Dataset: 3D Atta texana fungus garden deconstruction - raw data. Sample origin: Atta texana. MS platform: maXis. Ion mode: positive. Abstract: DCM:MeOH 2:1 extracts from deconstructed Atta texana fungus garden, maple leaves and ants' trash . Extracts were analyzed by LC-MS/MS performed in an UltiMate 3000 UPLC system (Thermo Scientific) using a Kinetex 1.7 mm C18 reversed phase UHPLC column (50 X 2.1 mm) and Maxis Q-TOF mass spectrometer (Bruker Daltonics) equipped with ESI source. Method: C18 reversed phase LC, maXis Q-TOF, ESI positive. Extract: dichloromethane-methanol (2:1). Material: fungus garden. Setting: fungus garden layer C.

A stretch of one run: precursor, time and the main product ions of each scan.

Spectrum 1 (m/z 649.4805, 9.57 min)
{167.0736, 2%} / {187.0743, 2%} / {191.0220, 2%} / {200.0838, 2%} / {204.1094, 17%} / {217.1955, 2%} / {222.1909, 2%} / {234.1080, 3%} / {243.0996, 6%} / {257.1153, 4%} / {285.1430, 4%} / {324.2937, 2%} / {381.2086, 2%} / {384.0748, 2%} / {439.1997, 2%} / {453.3189, 2%} / {468.3553, 29%} / {469.3620, 7%} / {470.3590, 2%} / {495.2675, 4%} / {551.3323, 4%} / {605.4567, 2%} / {607.3859, 2%} / {631.4716, 2%} / {632.4724, 2%} / {646.5076, 5%} / {647.4929, 4%} / {649.4787, 100%}

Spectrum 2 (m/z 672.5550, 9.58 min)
{111.0436, 5%} / {163.1108, 5%} / {165.0912, 100%} / {166.0937, 10%} / {177.0885, 20%} / {181.1222, 32%} / {182.1255, 4%} / {193.1197, 6%} / {203.1069, 7%} / {205.1210, 5%} / {217.1217, 8%} / {265.1782, 5%} / {337.2341, 6%} / {427.3571, 7%} / {428.3569, 3%} / {429.3726, 6%} / {609.4880, 3%}

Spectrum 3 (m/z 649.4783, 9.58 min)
{136.1162, 3%} / {159.1174, 3%} / {173.0689, 3%} / {177.0897, 4%} / {204.1108, 18%} / {237.1163, 8%} / {257.1212, 4%} / {271.1342, 7%} / {281.1534, 3%} / {285.1487, 3%} / {327.1953, 4%} / {383.2528, 4%} / {405.3505, 5%} / {424.3738, 4%} / {439.2052, 12%} / {468.3585, 25%} / {469.3655, 4%} / {495.2651, 38%} / {496.2712, 9%} / {551.3273, 22%} / {552.3220, 3%} / {607.3859, 14%} / {608.3946, 4%} / {646.5105, 10%} / {647.4196, 4%} / {647.4804, 8%} / {647.5229, 7%} / {649.4810, 100%}

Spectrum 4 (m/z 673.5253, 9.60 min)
{165.0910, 25%} / {177.0882, 100%} / {178.0897, 6%} / {181.1215, 7%} / {193.1184, 30%} / {194.1224, 4%} / {265.1770, 23%} / {266.1798, 4%} / {337.2344, 41%} / {338.2351, 9%} / {425.3220, 6%} / {497.3794, 8%}

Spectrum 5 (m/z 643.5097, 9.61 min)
{177.0875, 100%} / {178.0903, 8%} / {193.1199, 48%} / {194.1200, 7%} / {265.1728, 4%} / {337.2333, 30%} / {338.2347, 6%} / {497.3789, 14%} / {498.3818, 5%}

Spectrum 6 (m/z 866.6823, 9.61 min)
{277.1564, 8%} / {305.1510, 14%} / {311.1142, 6%} / {323.1646, 8%} / {333.1473, 6%} / {417.2790, 7%} / {435.2846, 15%} / {436.2914, 8%} / {445.2721, 6%} / {449.2952, 6%} / {463.2800, 11%} / {491.3419, 5%} / {495.2969, 5%} / {519.3462, 11%} / {533.2505, 45%} / {537.3434, 7%} / {547.4154, 12%} / {548.4183, 6%} / {565.4239, 13%} / {575.4053, 15%} / {592.2659, 57%} / {593.2743, 100%} / {607.4307, 15%} / {649.4810, 11%} / {761.6025, 8%} / {762.6119, 6%} / {863.5938, 9%} / {864.5827, 8%}

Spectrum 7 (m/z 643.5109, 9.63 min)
{177.0878, 100%} / {178.0884, 8%} / {179.1019, 3%} / {193.1189, 42%} / {209.1496, 4%} / {265.1760, 4%} / {337.2344, 34%} / {338.2377, 10%} / {353.2631, 3%} / {497.3829, 12%} / {498.3809, 4%}

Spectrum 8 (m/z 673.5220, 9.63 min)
{127.1111, 5%} / {135.1161, 6%} / {149.0989, 5%} / {165.0904, 28%} / {166.0947, 5%} / {175.1049, 6%} / {177.0869, 100%} / {178.0843, 9%} / {181.1246, 7%} / {187.1434, 5%} / {193.1210, 27%} / {194.1213, 6%} / {205.1929, 5%} / {209.1528, 6%} / {216.1079, 5%} / {245.1263, 5%} / {261.1158, 6%} / {265.1750, 23%} / {266.1787, 5%} / {279.2351, 6%} / {337.2370, 35%} / {338.2305, 10%} / {353.2610, 14%} / {421.3488, 6%} / {425.3207, 4%} / {430.2225, 4%} / {605.4621, 5%} / {671.5041, 7%}

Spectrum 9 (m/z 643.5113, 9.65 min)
{177.0892, 100%} / {178.0914, 16%} / {179.1056, 4%} / {193.1203, 56%} / {194.1172, 4%} / {207.1794, 3%} / {233.0783, 3%} / {337.2343, 45%} / {338.2341, 6%} / {353.2677, 5%} / {355.2408, 3%} / {412.3605, 3%} / {497.3761, 12%} / {498.3776, 4%} / {597.4846, 4%}

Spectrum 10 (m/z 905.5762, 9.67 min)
{181.1301, 4%} / {182.0764, 4%} / {214.1800, 5%} / {533.2401, 5%} / {550.2570, 6%} / {567.2609, 40%} / {568.2615, 20%} / {582.2744, 5%} / {591.2628, 4%} / {592.2635, 8%} / {593.2642, 17%} / {594.2804, 4%} / {606.2484, 4%} / {607.2152, 4%} / {607.2540, 5%} / {608.2480, 7%} / {610.2750, 4%} / {625.2677, 6%} / {626.2698, 34%} / {627.2756, 91%} / {628.2787, 30%} / {629.2717, 13%} / {885.5404, 5%} / {887.5457, 5%} / {901.5759, 7%} / {902.5627, 9%} / {903.5615, 19%} / {905.5782, 100%}

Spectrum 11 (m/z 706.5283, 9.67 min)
{95.0892, 7%} / {121.0958, 7%} / {177.1001, 10%} / {231.1757, 7%} / {260.1244, 14%} / {265.1686, 7%} / {288.1257, 12%} / {306.1306, 18%} / {318.2027, 12%} / {344.1858, 11%} / {362.1980, 22%} / {373.2508, 9%} / {408.1977, 9%} / {423.3616, 16%} / {428.2465, 7%} / {437.3391, 37%} / {438.3411, 11%} / {446.2763, 10%} / {464.2678, 8%} / {465.2765, 8%} / {474.3223, 8%} / {482.2781, 15%} / {483.2714, 10%} / {550.4232, 8%} / {594.3967, 40%} / {595.3919, 10%} / {596.4114, 9%} / {706.5258, 100%}

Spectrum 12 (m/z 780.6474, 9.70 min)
{107.0496, 5%} / {124.0840, 5%} / {221.2309, 5%} / {233.1196, 6%} / {237.0710, 7%} / {279.1314, 22%} / {297.1379, 10%} / {319.1837, 5%} / {335.2635, 6%} / {391.2590, 100%} / {392.2597, 22%} / {393.2603, 15%} / {409.2706, 45%} / {410.2761, 7%} / {411.2683, 7%} / {413.2982, 6%} / {465.3308, 7%} / {521.3938, 34%} / {522.3927, 12%} / {523.4149, 7%} / {539.3954, 8%} / {623.4760, 15%} / {651.5516, 8%} / {652.5285, 7%} / {735.5868, 29%} / {736.5739, 6%} / {736.6102, 9%} / {737.6038, 6%}

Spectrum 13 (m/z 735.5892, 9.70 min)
{133.1040, 6%} / {163.1117, 8%} / {163.1513, 6%} / {200.1183, 7%} / {205.1354, 7%} / {221.1562, 8%} / {233.1317, 12%} / {252.1414, 6%} / {276.1273, 7%} / {279.1346, 15%} / {324.1839, 7%} / {327.3069, 7%} / {335.2604, 7%} / {364.2595, 8%} / {391.2608, 100%} / {392.2548, 17%} / {405.4028, 6%} / {409.2695, 34%} / {412.3799, 10%} / {465.3214, 6%} / {521.4017, 34%} / {522.4065, 13%} / {539.4028, 8%} / {623.4803, 8%} / {624.4036, 5%} / {732.4155, 9%} / {733.5734, 9%} / {735.5806, 11%}

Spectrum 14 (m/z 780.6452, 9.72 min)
{233.1283, 5%} / {251.1395, 9%} / {279.1339, 19%} / {297.1383, 3%} / {298.1440, 4%} / {363.2668, 4%} / {381.2713, 5%} / {391.2588, 100%} / {392.2630, 32%} / {393.2667, 8%} / {409.2681, 21%} / {493.4011, 5%} / {521.3942, 39%} / {522.3987, 12%} / {523.4022, 4%} / {539.4080, 4%} / {605.4509, 5%} / {623.4651, 8%} / {651.5321, 11%} / {652.5409, 4%} / {719.5195, 3%} / {735.5892, 23%} / {736.5891, 15%} / {737.5927, 5%} / {778.5621, 3%}

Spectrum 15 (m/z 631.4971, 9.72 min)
{324.2076, 5%} / {342.2194, 4%} / {362.1857, 6%} / {418.2516, 21%} / {419.2600, 4%} / {420.2628, 4%} / {474.3128, 100%} / {475.3152, 32%} / {476.3188, 8%} / {530.3751, 65%} / {531.3818, 26%} / {532.3798, 6%} / {586.4426, 35%} / {587.4396, 17%}

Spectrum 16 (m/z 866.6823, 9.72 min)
{533.2548, 49%} / {592.2679, 48%} / {593.2759, 100%} / {594.2814, 3%} / {761.6055, 4%}

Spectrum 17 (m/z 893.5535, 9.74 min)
{362.1603, 3%} / {380.1722, 6%} / {539.2420, 100%} / {540.2459, 37%} / {541.2498, 7%} / {583.2317, 3%} / {615.2578, 23%} / {616.2628, 8%} / {893.5529, 16%}

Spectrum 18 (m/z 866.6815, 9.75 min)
{533.2538, 47%} / {592.2667, 48%} / {593.2753, 100%}

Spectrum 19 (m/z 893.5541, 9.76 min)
{362.1568, 5%} / {380.1715, 6%} / {436.2332, 4%} / {539.2418, 100%} / {540.2443, 37%} / {541.2517, 5%} / {615.2550, 18%} / {616.2569, 5%} / {893.5543, 16%}

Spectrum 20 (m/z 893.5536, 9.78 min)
{362.1575, 7%} / {380.1684, 6%} / {539.2404, 100%} / {540.2427, 37%} / {541.2453, 8%} / {583.2296, 3%} / {615.2569, 18%} / {616.2587, 7%} / {893.5524, 11%}

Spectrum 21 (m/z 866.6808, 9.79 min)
{533.2536, 45%} / {592.2661, 44%} / {593.2740, 100%}

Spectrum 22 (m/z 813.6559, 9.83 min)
{210.0820, 10%} / {238.0703, 20%} / {256.0807, 18%} / {266.1349, 10%} / {284.1528, 13%} / {312.1419, 29%} / {322.2002, 15%} / {336.1407, 15%} / {350.1957, 84%} / {351.1987, 16%} / {368.2101, 39%} / {369.2182, 21%} / {396.2757, 25%} / {397.2725, 15%} / {423.3510, 9%} / {424.2686, 99%} / {425.2748, 31%} / {442.2794, 25%} / {452.3229, 10%} / {480.3293, 100%} / {481.3421, 31%} / {508.3942, 12%} / {509.4031, 12%} / {526.4064, 14%} / {554.4007, 55%} / {555.4131, 17%} / {610.4713, 20%} / {666.5338, 17%}

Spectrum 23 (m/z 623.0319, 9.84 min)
{125.0633, 9%} / {135.0813, 12%} / {201.1662, 9%} / {204.9789, 10%} / {226.9785, 9%} / {247.9355, 9%} / {289.9446, 14%} / {311.9521, 9%} / {329.9508, 9%} / {334.3233, 11%} / {363.3319, 16%} / {387.3582, 27%} / {388.3669, 14%} / {391.3615, 9%} / {393.9643, 30%} / {405.3729, 82%} / {406.3750, 20%} / {413.9806, 11%} / {414.9587, 10%} / {415.9738, 30%} / {433.3694, 13%} / {455.9884, 26%} / {475.9894, 23%} / {477.9924, 57%} / {540.0052, 100%} / {540.9926, 12%} / {558.0126, 36%} / {623.0294, 80%}

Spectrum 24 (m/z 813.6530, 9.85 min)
{210.0805, 14%} / {238.0710, 28%} / {246.1577, 15%} / {256.0782, 10%} / {266.1357, 8%} / {284.1528, 13%} / {294.1280, 27%} / {312.1450, 13%} / {313.1472, 13%} / {322.1978, 9%} / {350.1978, 65%} / {351.2025, 11%} / {368.2053, 33%} / {369.2110, 15%} / {396.2763, 22%} / {424.2694, 100%} / {425.2693, 28%} / {426.2786, 9%} / {442.2813, 22%} / {452.3398, 8%} / {480.3307, 79%} / {481.3277, 22%} / {526.4139, 11%} / {527.4111, 11%} / {554.4046, 65%} / {555.4139, 20%} / {610.4652, 13%} / {611.4669, 9%}

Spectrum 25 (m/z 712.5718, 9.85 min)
{106.0770, 3%} / {121.1039, 6%} / {137.1374, 4%} / {147.1116, 5%} / {149.0593, 13%} / {149.1312, 4%} / {177.0531, 5%} / {189.1635, 8%} / {191.0665, 4%} / {193.0454, 6%} / {193.2002, 4%} / {195.0616, 6%} / {203.1815, 4%} / {211.0641, 4%} / {221.0443, 18%} / {239.0553, 100%} / {240.0609, 13%} / {253.1187, 5%} / {257.0655, 7%} / {259.0778, 5%} / {295.1118, 13%} / {296.1105, 3%} / {313.1239, 7%} / {425.3269, 4%} / {425.3786, 4%} / {453.3339, 7%} / {454.3445, 4%} / {470.4043, 3%}

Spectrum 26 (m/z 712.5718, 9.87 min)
{96.0886, 3%} / {102.1209, 3%} / {123.1156, 4%} / {149.0572, 13%} / {163.1533, 3%} / {175.1480, 3%} / {177.0539, 7%} / {191.1772, 3%} / {193.0480, 3%} / {195.0667, 10%} / {221.0437, 25%} / {239.0542, 100%} / {240.0552, 13%} / {241.0691, 7%} / {257.0623, 15%} / {295.1192, 12%} / {313.1285, 10%} / {339.2257, 3%}

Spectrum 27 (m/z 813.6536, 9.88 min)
{238.0690, 16%} / {244.1315, 15%} / {284.1509, 13%} / {294.1346, 38%} / {312.1487, 17%} / {336.1451, 30%} / {340.2139, 13%} / {350.1967, 71%} / {351.1991, 15%} / {368.2091, 44%} / {369.2179, 20%} / {396.2710, 15%} / {397.2772, 16%} / {424.2691, 100%} / {425.2747, 37%} / {442.2755, 40%} / {443.2898, 19%} / {452.3430, 16%} / {480.3337, 59%} / {481.3335, 45%} / {498.3436, 27%} / {499.3446, 15%} / {508.3960, 14%} / {554.4005, 93%} / {555.4133, 22%} / {610.4755, 19%} / {611.4743, 14%} / {684.5334, 15%}

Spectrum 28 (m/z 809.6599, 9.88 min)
{238.0752, 10%} / {244.1296, 18%} / {245.1293, 8%} / {246.1521, 37%} / {247.1454, 8%} / {290.1378, 56%} / {292.1526, 10%} / {308.1487, 16%} / {312.1428, 11%} / {316.1191, 14%} / {318.1344, 14%} / {334.1319, 15%} / {336.1440, 100%} / {337.1427, 23%} / {350.1964, 21%} / {354.1559, 9%} / {368.2069, 28%} / {392.2102, 31%} / {393.2067, 7%} / {396.2755, 10%} / {424.2691, 52%} / {442.2906, 11%} / {480.3302, 32%} / {498.3395, 7%} / {554.4005, 47%} / {610.4605, 15%} / {611.4918, 7%} / {809.6615, 8%}

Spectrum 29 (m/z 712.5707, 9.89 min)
{115.0382, 5%} / {135.1139, 5%} / {149.0597, 14%} / {151.0780, 7%} / {163.1443, 6%} / {169.0450, 10%} / {177.0533, 9%} / {179.0332, 5%} / {179.0726, 4%} / {195.0654, 15%} / {197.0802, 9%} / {207.1405, 5%} / {211.0586, 5%} / {219.1361, 5%} / {221.0441, 52%} / {222.0480, 5%} / {223.0585, 6%} / {239.0541, 100%} / {240.0578, 8%} / {241.0695, 50%} / {242.0733, 6%} / {257.0658, 19%} / {295.1131, 14%} / {297.1286, 13%} / {313.1257, 7%} / {314.1252, 4%} / {390.3467, 4%} / {424.3593, 4%}

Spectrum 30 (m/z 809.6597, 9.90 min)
{119.0873, 6%} / {169.0526, 15%} / {218.1532, 7%} / {223.1380, 6%} / {244.1362, 25%} / {245.1386, 12%} / {246.1469, 35%} / {247.1547, 13%} / {279.0806, 6%} / {290.1372, 61%} / {291.1402, 13%} / {292.1540, 10%} / {294.1308, 7%} / {312.1431, 8%} / {316.1148, 15%} / {317.1192, 7%} / {318.1327, 24%} / {334.1342, 19%} / {336.1446, 100%} / {337.1502, 21%} / {350.1870, 7%} / {352.1403, 8%} / {354.1523, 15%} / {392.2047, 10%} / {396.2753, 7%} / {424.2706, 24%} / {480.3325, 7%} / {554.4137, 11%}
